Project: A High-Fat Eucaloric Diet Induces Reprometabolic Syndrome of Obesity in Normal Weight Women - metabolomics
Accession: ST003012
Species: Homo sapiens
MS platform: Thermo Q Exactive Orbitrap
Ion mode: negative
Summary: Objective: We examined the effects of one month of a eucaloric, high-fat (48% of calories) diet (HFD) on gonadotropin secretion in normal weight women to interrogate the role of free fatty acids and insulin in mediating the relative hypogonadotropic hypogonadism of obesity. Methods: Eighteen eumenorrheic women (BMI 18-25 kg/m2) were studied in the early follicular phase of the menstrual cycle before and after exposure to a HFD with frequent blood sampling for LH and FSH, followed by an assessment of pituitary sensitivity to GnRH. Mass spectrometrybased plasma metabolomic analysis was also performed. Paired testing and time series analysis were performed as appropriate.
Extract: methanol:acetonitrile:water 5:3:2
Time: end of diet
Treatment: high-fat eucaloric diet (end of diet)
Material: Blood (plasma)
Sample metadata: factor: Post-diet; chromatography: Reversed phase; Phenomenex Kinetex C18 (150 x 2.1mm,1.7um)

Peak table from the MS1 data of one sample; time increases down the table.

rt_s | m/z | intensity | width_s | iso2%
226 | 207.106 | 6.5e4 | 5 | -
227 | 129.975 | 8.3e4 | 3 | -
227 | 164.034 | 7.9e4 | 2 | -
227 | 174.886 | 6.3e4 | 3 | -
227 | 272.821 | 3.5e4 | 3 | -
227 | 286.083 | 3.3e4 | 1 | -
227 | 182.921 | 3.2e4 | 1 | -
227 | 180.033 | 3.0e4 | 3 | -
227 | 285.084 | 3.8e5 | 3 | -
227 | 91.002 | 3.7e5 | 2 | -
227 | 180.972 | 3.1e5 | 2 | -
227 | 248.961 | 2.9e5 | 2 | -
227 | 173.056 | 2.5e5 | 2 | -
227 | 210.044 | 1.6e5 | 1 | -
227 | 830.593 | 1.5e5 | 4 | -
227 | 145.923 | 1.5e5 | 4 | -
227 | 876.577 | 1.4e5 | 4 | 27
227 | 316.948 | 1.2e5 | 2 | -
227 | 776.546 | 1.2e5 | 4 | -
227 | 91.842 | 1.1e5 | 2 | -
227 | 252.904 | 9.5e4 | 2 | -
227 | 470.152 | 9.1e4 | 1 | -
227 | 102.955 | 8.9e4 | 3 | -
227 | 167.020 | 8.8e4 | 3 | -
227 | 870.548 | 8.1e4 | 2 | -
227 | 342.873 | 7.8e4 | 2 | -
227 | 102.018 | 7.5e4 | 5 | -
227 | 105.018 | 7.0e4 | 6 | -
227 | 185.915 | 6.4e4 | 3 | -
227 | 274.886 | 6.4e4 | 2 | -
227 | 320.891 | 6.1e4 | 2 | -
227 | 824.546 | 5.8e4 | 3 | -
227 | 846.549 | 5.4e4 | 2 | -
227 | 202.047 | 5.1e4 | 2 | -
227 | 94.509 | 5.1e4 | 2 | -
227 | 91.953 | 4.8e4 | 3 | -
227 | 89.175 | 4.4e4 | 2 | -
227 | 113.925 | 4.1e4 | 3 | -
227 | 84.989 | 4.1e4 | 3 | -
227 | 254.852 | 3.3e4 | 2 | -
227 | 104.953 | 3.0e4 | 2 | -
227 | 196.022 | 3.0e5 | 1 | -
227 | 101.932 | 2.6e5 | 4 | -
227 | 524.279 | 2.4e5 | 3 | -
227 | 201.088 | 2.2e5 | 1 | -
227 | 262.976 | 2.1e5 | 2 | -
227 | 564.331 | 2.1e5 | 5 | -
227 | 128.958 | 1.9e5 | 3 | -
227 | 894.549 | 1.7e5 | 3 | -
227 | 387.115 | 1.5e5 | 2 | -
227 | 747.567 | 1.4e5 | 3 | -
227 | 98.938 | 1.1e5 | 4 | -
227 | 330.964 | 1.1e5 | 2 | -
227 | 159.040 | 9.9e4 | 2 | -
227 | 918.548 | 9.3e4 | 2 | -
227 | 154.996 | 9.2e4 | 2 | -
227 | 215.010 | 8.5e4 | 17 | -
227 | 634.335 | 8.4e4 | 2 | -
227 | 341.109 | 7.9e4 | 3 | -
227 | 857.677 | 7.5e4 | 5 | -
227 | 538.316 | 7.5e4 | 3 | -
227 | 142.928 | 7.4e4 | 4 | -
227 | 102.931 | 6.6e4 | 3 | -
227 | 216.062 | 6.6e4 | 2 | -
227 | 130.050 | 5.7e4 | 4 | -
227 | 144.066 | 4.5e4 | 2 | -
227 | 242.176 | 3.7e4 | 2 | -
228 | 194.988 | 1.8e5 | 3 | -
228 | 71.012 | 1.5e5 | 6 | -
228 | 342.000 | 1.1e5 | 2 | -
228 | 117.054 | 7.9e4 | 7 | -
228 | 461.965 | 7.9e4 | 2 | -
228 | 401.131 | 4.8e4 | 2 | -
228 | 167.996 | 4.3e4 | 2 | -
228 | 142.050 | 4.2e4 | 32 | -
228 | 608.320 | 3.7e4 | 3 | -
228 | 908.564 | 8.0e4 | 3 | -
228 | 203.082 | 5.5e4 | 2 | -
228 | 115.002 | 5.4e4 | 10 | -
228 | 131.070 | 5.1e4 | 10 | -
228 | 189.016 | 4.8e4 | 4 | -
228 | 221.082 | 4.6e4 | 4 | -
228 | 638.369 | 4.0e4 | 5 | -
228 | 347.003 | 2.4e5 | 4 | -
228 | 155.990 | 2.3e5 | 1 | -
228 | 348.001 | 1.9e5 | 4 | -
228 | 480.310 | 1.3e5 | 4 | -
228 | 170.006 | 9.6e4 | 1 | -
228 | 209.004 | 9.0e4 | 3 | -
228 | 790.562 | 8.9e4 | 4 | -
228 | 636.350 | 7.3e4 | 4 | -
228 | 478.295 | 5.2e4 | 4 | -
228 | 276.992 | 5.1e4 | 2 | -
228 | 680.415 | 4.7e4 | 3 | -
228 | 648.351 | 4.4e4 | 4 | -
228 | 506.325 | 4.3e4 | 2 | -
228 | 164.071 | 4.3e4 | 3 | -
229 | 602.347 | 3.5e5 | 4 | -
229 | 588.332 | 2.9e5 | 5 | -
229 | 156.990 | 2.4e5 | 3 | -
